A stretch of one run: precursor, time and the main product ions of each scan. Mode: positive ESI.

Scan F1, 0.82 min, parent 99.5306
msms = [
    (97.027, 100),
    (88.027, 89),
    (82.020, 72),
    (88.003, 70),
    (79.014, 49)
]

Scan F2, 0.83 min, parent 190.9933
msms = [
    (167.978, 100),
    (166.981, 36),
    (139.982, 28),
    (149.967, 26),
    (116.020, 19),
    (162.010, 17),
    (98.954, 15),
    (169.971, 15),
    (105.978, 15),
    (158.965, 15),
    (167.888, 14),
    (188.002, 14),
    (138.992, 13),
    (129.012, 12),
    (168.979, 12),
    (176.930, 12),
    (174.968, 11),
    (126.950, 11)
]

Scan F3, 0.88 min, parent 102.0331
msms = [
    (88.022, 100),
    (79.017, 57),
    (97.029, 37),
    (89.022, 19),
    (100.033, 17),
    (90.068, 15),
    (85.027, 12),
    (82.020, 10),
    (84.960, 9),
    (99.937, 3),
    (96.993, 3),
    (97.103, 2)
]

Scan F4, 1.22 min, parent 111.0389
msms = [
    (88.019, 100),
    (99.012, 55),
    (97.031, 49),
    (79.015, 37),
    (96.007, 37),
    (109.019, 33),
    (87.004, 28),
    (88.119, 7),
    (100.094, 6),
    (97.082, 5)
]

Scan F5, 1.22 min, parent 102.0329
msms = [
    (88.023, 100),
    (79.017, 41),
    (97.030, 18),
    (100.029, 14),
    (80.016, 13),
    (85.027, 13),
    (84.960, 9),
    (98.900, 6)
]

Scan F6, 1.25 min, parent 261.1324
msms = [
    (261.132, 100),
    (144.126, 49),
    (143.997, 45),
    (209.001, 45),
    (197.950, 42),
    (200.130, 38),
    (180.017, 35),
    (158.007, 33),
    (232.928, 32),
    (218.847, 31),
    (202.168, 30),
    (192.020, 28),
    (97.993, 28),
    (224.977, 26),
    (162.999, 26),
    (177.996, 26),
    (203.038, 23),
    (217.959, 21)
]

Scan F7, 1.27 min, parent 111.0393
msms = [
    (88.022, 100),
    (107.021, 93),
    (102.047, 48),
    (100.034, 40),
    (96.007, 39)
]

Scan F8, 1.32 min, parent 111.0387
msms = [
    (99.013, 100),
    (88.021, 97),
    (97.026, 94),
    (87.001, 91),
    (109.032, 54),
    (96.005, 52),
    (106.029, 51),
    (86.917, 43),
    (100.028, 42),
    (105.010, 42),
    (109.014, 37),
    (91.029, 30),
    (79.021, 26),
    (100.054, 21),
    (99.974, 13)
]

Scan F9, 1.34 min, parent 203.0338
msms = [
    (162.006, 100),
    (187.002, 47),
    (178.980, 43),
    (191.020, 41),
    (133.968, 39),
    (95.045, 38),
    (163.000, 37),
    (142.955, 34),
    (160.969, 33),
    (160.994, 32),
    (143.996, 30),
    (177.981, 29),
    (144.995, 28),
    (176.019, 28),
    (162.975, 20),
    (159.010, 18),
    (169.051, 11),
    (199.847, 8)
]

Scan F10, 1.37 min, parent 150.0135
msms = [
    (150.015, 100),
    (98.979, 65),
    (89.058, 44),
    (132.001, 40),
    (110.025, 39),
    (133.047, 38),
    (113.966, 29),
    (131.928, 28),
    (112.994, 20),
    (104.083, 4)
]

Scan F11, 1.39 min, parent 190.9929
msms = [
    (167.976, 100),
    (168.976, 24),
    (169.978, 15),
    (188.987, 12),
    (120.030, 11),
    (131.089, 11),
    (151.032, 11),
    (168.004, 11),
    (185.976, 11),
    (136.951, 10),
    (139.982, 10),
    (143.997, 10),
    (144.954, 10),
    (150.965, 10),
    (138.980, 9),
    (84.959, 9),
    (107.960, 9),
    (131.969, 9)
]

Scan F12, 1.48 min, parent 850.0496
msms = [
    (808.007, 100),
    (850.058, 67),
    (349.995, 29),
    (656.982, 28),
    (319.932, 27),
    (348.000, 25),
    (391.940, 22),
    (369.928, 22),
    (707.103, 21),
    (425.917, 21),
    (258.956, 20),
    (330.971, 18),
    (543.966, 18),
    (509.197, 18),
    (243.169, 17),
    (299.928, 17),
    (360.933, 17),
    (452.937, 17)
]

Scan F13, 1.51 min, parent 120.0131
msms = [
    (97.028, 100),
    (106.035, 64),
    (113.962, 44),
    (102.012, 44),
    (102.981, 43),
    (118.050, 40),
    (84.959, 38),
    (114.973, 38)
]

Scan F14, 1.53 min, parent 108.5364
msms = [
    (98.511, 100),
    (80.352, 31),
    (85.519, 28),
    (98.684, 11),
    (98.580, 9),
    (98.799, 7),
    (98.623, 6),
    (99.599, 6),
    (94.797, 2)
]

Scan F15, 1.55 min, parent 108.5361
msms = [
    (98.012, 100),
    (97.027, 94),
    (77.996, 90),
    (87.013, 75),
    (90.947, 60),
    (86.000, 14)
]

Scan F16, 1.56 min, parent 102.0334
msms = [
    (88.022, 100),
    (79.016, 61),
    (82.025, 20),
    (97.027, 19),
    (91.029, 18),
    (80.019, 17),
    (84.959, 13),
    (102.032, 11),
    (100.030, 11),
    (98.026, 11),
    (82.076, 3),
    (89.060, 1)
]

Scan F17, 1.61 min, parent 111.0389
msms = [
    (97.029, 100),
    (88.022, 92),
    (84.956, 37),
    (98.032, 37),
    (109.019, 36),
    (107.027, 35),
    (79.018, 32),
    (99.009, 30),
    (106.032, 29),
    (74.974, 29),
    (87.002, 29),
    (100.090, 12),
    (98.083, 5)
]

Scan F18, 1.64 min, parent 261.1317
msms = [
    (261.133, 100),
    (145.041, 26),
    (181.019, 21),
    (221.049, 18),
    (200.929, 17),
    (144.988, 17),
    (160.985, 16),
    (218.029, 15),
    (162.005, 12),
    (230.908, 11),
    (176.938, 9),
    (242.856, 4),
    (143.992, 3),
    (252.206, 2),
    (258.717, 2)
]

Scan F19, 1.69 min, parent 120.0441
msms = [
    (108.016, 100),
    (97.029, 95),
    (101.023, 91),
    (99.917, 80),
    (79.018, 74),
    (118.031, 58),
    (78.990, 43),
    (105.862, 18)
]

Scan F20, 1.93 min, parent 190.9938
msms = [
    (167.977, 100),
    (139.985, 43),
    (149.967, 43),
    (130.084, 15),
    (168.977, 15),
    (151.965, 15),
    (166.980, 14),
    (169.968, 13),
    (84.957, 13),
    (121.972, 13),
    (147.163, 13),
    (154.948, 12),
    (141.983, 12),
    (98.953, 12),
    (168.949, 11),
    (154.967, 11),
    (100.965, 10),
    (131.958, 10)
]

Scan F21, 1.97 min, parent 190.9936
msms = [
    (167.978, 100),
    (149.966, 19),
    (139.982, 18),
    (166.983, 17),
    (126.963, 10),
    (149.952, 8),
    (160.060, 7),
    (116.968, 7),
    (136.928, 6),
    (125.986, 6),
    (88.072, 6),
    (168.993, 6),
    (129.006, 5),
    (169.042, 5),
    (121.975, 5),
    (168.974, 5),
    (130.086, 5),
    (168.007, 5)
]

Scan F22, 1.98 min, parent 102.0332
msms = [
    (79.019, 100),
    (88.021, 68),
    (97.030, 37),
    (79.034, 20)
]

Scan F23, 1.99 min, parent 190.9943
msms = [
    (167.978, 100),
    (149.967, 28),
    (130.089, 17),
    (139.984, 16),
    (168.977, 15),
    (166.982, 15),
    (190.998, 10),
    (140.986, 9),
    (169.980, 9),
    (105.976, 8),
    (121.972, 8),
    (149.128, 8),
    (170.007, 7),
    (80.952, 7),
    (174.015, 7),
    (116.964, 7),
    (92.959, 7),
    (98.952, 7)
]

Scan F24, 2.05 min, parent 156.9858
msms = [
    (139.970, 100),
    (125.006, 94),
    (106.992, 69),
    (125.111, 8)
]

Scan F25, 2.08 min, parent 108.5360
msms = [
    (87.002, 100),
    (99.001, 61),
    (90.944, 51),
    (96.010, 47),
    (97.005, 25),
    (100.020, 13),
    (98.918, 11)
]

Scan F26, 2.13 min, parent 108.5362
msms = [
    (87.002, 100),
    (86.009, 66),
    (97.994, 50),
    (97.030, 39)
]

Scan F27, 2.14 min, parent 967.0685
msms = [
    (922.010, 100),
    (227.942, 44),
    (923.027, 38),
    (801.084, 38),
    (478.459, 35),
    (775.713, 32),
    (811.262, 32),
    (866.150, 31),
    (721.349, 31),
    (342.887, 30),
    (845.144, 30),
    (231.912, 28),
    (763.914, 27),
    (473.839, 27),
    (672.729, 26),
    (314.853, 26),
    (644.909, 25),
    (790.000, 23)
]

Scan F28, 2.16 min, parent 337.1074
msms = [
    (285.168, 100),
    (228.886, 88),
    (186.110, 73),
    (291.915, 67),
    (272.887, 66),
    (282.929, 60),
    (123.084, 53),
    (335.076, 52),
    (244.925, 41),
    (277.071, 40),
    (280.896, 37)
]

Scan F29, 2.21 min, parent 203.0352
msms = [
    (143.997, 100),
    (162.975, 58),
    (101.059, 29),
    (144.998, 27),
    (142.944, 25),
    (180.020, 21),
    (163.027, 21),
    (162.023, 20),
    (183.919, 19),
    (181.019, 18),
    (197.003, 18),
    (130.090, 16),
    (163.008, 16),
    (186.965, 16),
    (159.006, 15),
    (178.973, 10),
    (176.012, 7),
    (151.006, 2)
]

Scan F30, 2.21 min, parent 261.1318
msms = [
    (261.133, 100),
    (203.039, 21),
    (186.110, 15),
    (180.020, 14),
    (162.009, 13),
    (193.140, 13),
    (240.064, 12),
    (243.067, 12),
    (127.037, 11),
    (143.994, 11),
    (145.000, 11),
    (160.985, 11),
    (237.955, 11),
    (177.995, 11),
    (221.907, 11),
    (199.177, 10),
    (174.997, 9),
    (202.957, 8)
]

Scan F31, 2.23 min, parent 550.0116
msms = [
    (526.987, 100),
    (345.964, 50),
    (348.999, 49),
    (256.111, 48),
    (321.939, 47),
    (360.076, 47),
    (527.494, 42),
    (506.182, 41),
    (337.109, 39),
    (433.882, 39),
    (528.516, 39),
    (228.909, 39),
    (519.504, 39),
    (487.965, 38),
    (397.129, 32),
    (517.413, 32),
    (398.434, 30),
    (441.945, 30)
]

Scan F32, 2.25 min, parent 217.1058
msms = [
    (158.082, 100),
    (194.953, 72),
    (170.002, 59),
    (211.211, 59),
    (141.093, 53),
    (212.000, 53),
    (160.110, 51),
    (105.033, 50),
    (97.988, 49),
    (217.103, 47),
    (87.041, 46),
    (153.016, 46),
    (178.999, 44),
    (198.109, 41),
    (163.972, 40),
    (143.994, 37),
    (176.949, 37),
    (206.933, 37)
]

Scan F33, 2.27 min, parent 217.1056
msms = [
    (217.105, 100),
    (158.086, 20),
    (176.093, 14),
    (170.090, 12),
    (143.996, 12),
    (210.965, 11),
    (169.976, 11),
    (211.009, 11),
    (167.978, 10),
    (176.954, 10),
    (192.949, 10),
    (87.045, 9),
    (125.984, 9),
    (200.075, 9),
    (172.093, 8),
    (173.020, 8),
    (157.947, 8),
    (100.989, 7)
]

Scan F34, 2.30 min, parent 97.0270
msms = [
    (86.013, 100),
    (97.028, 93),
    (87.504, 33),
    (87.112, 32)
]

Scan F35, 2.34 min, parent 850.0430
msms = [
    (807.997, 100),
    (850.033, 41),
    (83.022, 39),
    (315.901, 31),
    (388.989, 30),
    (809.007, 30),
    (696.568, 27),
    (622.883, 26),
    (729.180, 24),
    (599.624, 24),
    (525.393, 22),
    (689.910, 22),
    (712.006, 21),
    (573.723, 21),
    (721.337, 20),
    (295.198, 20),
    (524.965, 19),
    (359.936, 19)
]

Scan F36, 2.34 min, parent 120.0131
msms = [
    (97.029, 100),
    (114.970, 75),
    (88.023, 69),
    (84.958, 59),
    (78.982, 53),
    (102.972, 40)
]

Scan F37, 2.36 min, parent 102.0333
msms = [
    (88.022, 100),
    (79.016, 34),
    (100.033, 16),
    (82.020, 14),
    (97.028, 13),
    (91.024, 12),
    (84.960, 11),
    (97.122, 10)
]

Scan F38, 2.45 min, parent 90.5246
msms = [
    (88.023, 100),
    (79.018, 95),
    (90.526, 36),
    (88.526, 33),
    (79.508, 29),
    (85.521, 28)
]

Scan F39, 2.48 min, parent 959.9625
msms = [
    (959.973, 100),
    (689.027, 35),
    (310.090, 29),
    (521.903, 24),
    (455.390, 24),
    (804.795, 22),
    (523.735, 21),
    (958.102, 20),
    (784.022, 19),
    (813.413, 19),
    (476.152, 18),
    (780.336, 18),
    (789.744, 18),
    (358.910, 17),
    (887.512, 17),
    (576.851, 16),
    (921.974, 13),
    (839.625, 13)
]

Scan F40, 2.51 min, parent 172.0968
msms = [
    (172.100, 100),
    (125.984, 66),
    (102.858, 47),
    (145.964, 42),
    (132.008, 38),
    (148.980, 35),
    (127.976, 35),
    (100.034, 34),
    (150.009, 34),
    (125.062, 32),
    (85.941, 31),
    (121.975, 31),
    (122.019, 30),
    (135.048, 29),
    (126.949, 28),
    (114.090, 26),
    (168.035, 25),
    (84.954, 24)
]

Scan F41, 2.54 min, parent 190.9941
msms = [
    (167.977, 100),
    (149.971, 25),
    (116.966, 24),
    (166.982, 21),
    (139.980, 19),
    (168.977, 17),
    (183.047, 12),
    (87.041, 11),
    (126.961, 10),
    (125.964, 10),
    (169.057, 10),
    (105.976, 9),
    (125.986, 9),
    (145.957, 9),
    (150.940, 9),
    (117.972, 9),
    (134.093, 9),
    (153.977, 9)
]

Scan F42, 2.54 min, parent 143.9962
msms = [
    (84.959, 100),
    (125.985, 59),
    (122.016, 56),
    (116.966, 48),
    (99.046, 44),
    (102.063, 41),
    (127.035, 41),
    (123.964, 40),
    (102.968, 38),
    (143.996, 38),
    (121.966, 29),
    (128.848, 24)
]

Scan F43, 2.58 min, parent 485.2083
msms = [
    (254.103, 100),
    (172.098, 56),
    (451.748, 49),
    (255.112, 44),
    (173.106, 41),
    (256.116, 39),
    (309.908, 37),
    (324.926, 35),
    (195.073, 34),
    (391.073, 34),
    (463.307, 34),
    (356.136, 33),
    (252.041, 32),
    (389.859, 31),
    (466.247, 31),
    (323.240, 31),
    (462.062, 31),
    (435.161, 30)
]

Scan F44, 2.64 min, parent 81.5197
msms = [
    (79.016, 100)
]

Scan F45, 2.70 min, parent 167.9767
msms = [
    (167.977, 100),
    (143.997, 35),
    (126.950, 29),
    (150.959, 26),
    (139.983, 25),
    (116.966, 21),
    (149.045, 21),
    (98.955, 20),
    (84.960, 19),
    (141.978, 19),
    (122.976, 18),
    (143.970, 18),
    (149.969, 17),
    (144.962, 16),
    (107.090, 16),
    (82.024, 15),
    (138.987, 13),
    (125.984, 10)
]

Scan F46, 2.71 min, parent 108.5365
msms = [
    (87.003, 100),
    (95.022, 71),
    (88.021, 70),
    (97.028, 70),
    (92.020, 66),
    (96.010, 62),
    (99.008, 51),
    (91.959, 47),
    (102.052, 47),
    (86.004, 42),
    (100.030, 41),
    (79.018, 38)
]

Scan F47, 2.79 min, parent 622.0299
msms = [
    (622.030, 100),
    (533.706, 24),
    (289.942, 21),
    (266.039, 21),
    (514.990, 19),
    (330.949, 17),
    (269.942, 17),
    (214.969, 16),
    (392.995, 16),
    (395.893, 16),
    (618.934, 16),
    (270.916, 15),
    (290.923, 15),
    (475.930, 15),
    (282.878, 15),
    (503.318, 14),
    (347.963, 14),
    (227.927, 13)
]

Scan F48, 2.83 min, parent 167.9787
msms = [
    (167.977, 100),
    (144.964, 63),
    (116.968, 35),
    (125.985, 32),
    (146.034, 31),
    (102.965, 28),
    (108.041, 28),
    (139.979, 26),
    (84.958, 24),
    (108.954, 24),
    (116.037, 22),
    (93.076, 20),
    (141.020, 20),
    (98.953, 20),
    (164.054, 20),
    (124.083, 18),
    (104.978, 17),
    (90.902, 16)
]

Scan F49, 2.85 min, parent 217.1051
msms = [
    (217.104, 100),
    (184.032, 43),
    (200.137, 42),
    (192.985, 42),
    (155.064, 40),
    (135.962, 31),
    (176.925, 29),
    (199.943, 29),
    (133.966, 29),
    (157.071, 28),
    (177.979, 28),
    (176.954, 27),
    (122.104, 27),
    (158.932, 27),
    (201.154, 25),
    (194.944, 23),
    (195.040, 22),
    (177.033, 9)
]

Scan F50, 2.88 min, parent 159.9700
msms = [
    (101.005, 100),
    (141.954, 79),
    (125.984, 45),
    (117.058, 43),
    (97.971, 39),
    (159.970, 39),
    (126.994, 37),
    (142.963, 35),
    (115.039, 30),
    (119.976, 23)
]

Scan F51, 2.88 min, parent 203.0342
msms = [
    (162.008, 100),
    (158.001, 57),
    (140.994, 53),
    (179.003, 53),
    (200.987, 50),
    (180.099, 46),
    (143.994, 45),
    (181.187, 41),
    (97.990, 40),
    (201.018, 40),
    (101.950, 39),
    (180.017, 38),
    (168.079, 37),
    (121.968, 34),
    (159.989, 31),
    (196.994, 28),
    (201.038, 11)
]

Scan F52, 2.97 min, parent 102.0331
msms = [
    (79.017, 100),
    (88.022, 78),
    (97.048, 22),
    (97.030, 16),
    (91.025, 13),
    (90.862, 11),
    (84.961, 6),
    (88.085, 6),
    (88.107, 5),
    (79.060, 3),
    (87.997, 3),
    (98.026, 2),
    (88.934, 2)
]

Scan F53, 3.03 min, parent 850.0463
msms = [
    (808.003, 100),
    (675.977, 37),
    (565.017, 32),
    (155.056, 28),
    (360.852, 28),
    (691.456, 27),
    (240.929, 27),
    (354.790, 26),
    (792.003, 26),
    (680.183, 25),
    (499.045, 24),
    (541.514, 24),
    (734.003, 24),
    (245.930, 23),
    (514.814, 23),
    (527.705, 23),
    (246.922, 22),
    (686.805, 22)
]

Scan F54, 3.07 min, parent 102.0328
msms = [
    (88.020, 100),
    (79.018, 48),
    (90.933, 25),
    (91.870, 19),
    (90.860, 12)
]

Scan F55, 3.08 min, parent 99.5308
msms = [
    (88.023, 100),
    (97.028, 91),
    (77.998, 68),
    (79.016, 60),
    (87.002, 60),
    (96.011, 56),
    (97.011, 48),
    (86.871, 36),
    (87.054, 22)
]

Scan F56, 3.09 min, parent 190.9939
msms = [
    (167.977, 100),
    (139.983, 82),
    (168.979, 41),
    (88.077, 28),
    (149.956, 28),
    (166.988, 26),
    (167.891, 26),
    (169.964, 25),
    (140.030, 21),
    (120.976, 21),
    (126.948, 20),
    (143.996, 19),
    (187.956, 19),
    (181.125, 17),
    (190.994, 17),
    (121.944, 16),
    (104.980, 15),
    (84.959, 15)
]

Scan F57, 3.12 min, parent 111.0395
msms = [
    (88.022, 100),
    (87.003, 66),
    (97.027, 52),
    (79.018, 39),
    (99.011, 36),
    (101.870, 35),
    (98.006, 32),
    (104.075, 26),
    (100.008, 25)
]

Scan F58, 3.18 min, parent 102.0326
msms = [
    (88.023, 100),
    (79.017, 36),
    (97.029, 26),
    (89.019, 14),
    (78.995, 13),
    (84.956, 12),
    (91.028, 12),
    (89.919, 7)
]

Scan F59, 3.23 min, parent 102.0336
msms = [
    (79.015, 100),
    (88.022, 96),
    (97.027, 72),
    (97.097, 18),
    (84.961, 15),
    (79.101, 8),
    (98.071, 7)
]

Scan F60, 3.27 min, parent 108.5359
msms = [
    (106.031, 100),
    (87.002, 63),
    (97.028, 58),
    (98.026, 49),
    (97.992, 47),
    (96.011, 44),
    (100.044, 39),
    (88.025, 13)
]

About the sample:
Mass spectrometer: maXis
Method: C18 reversed-phase, positive mode, maXis
Run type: blank
Project: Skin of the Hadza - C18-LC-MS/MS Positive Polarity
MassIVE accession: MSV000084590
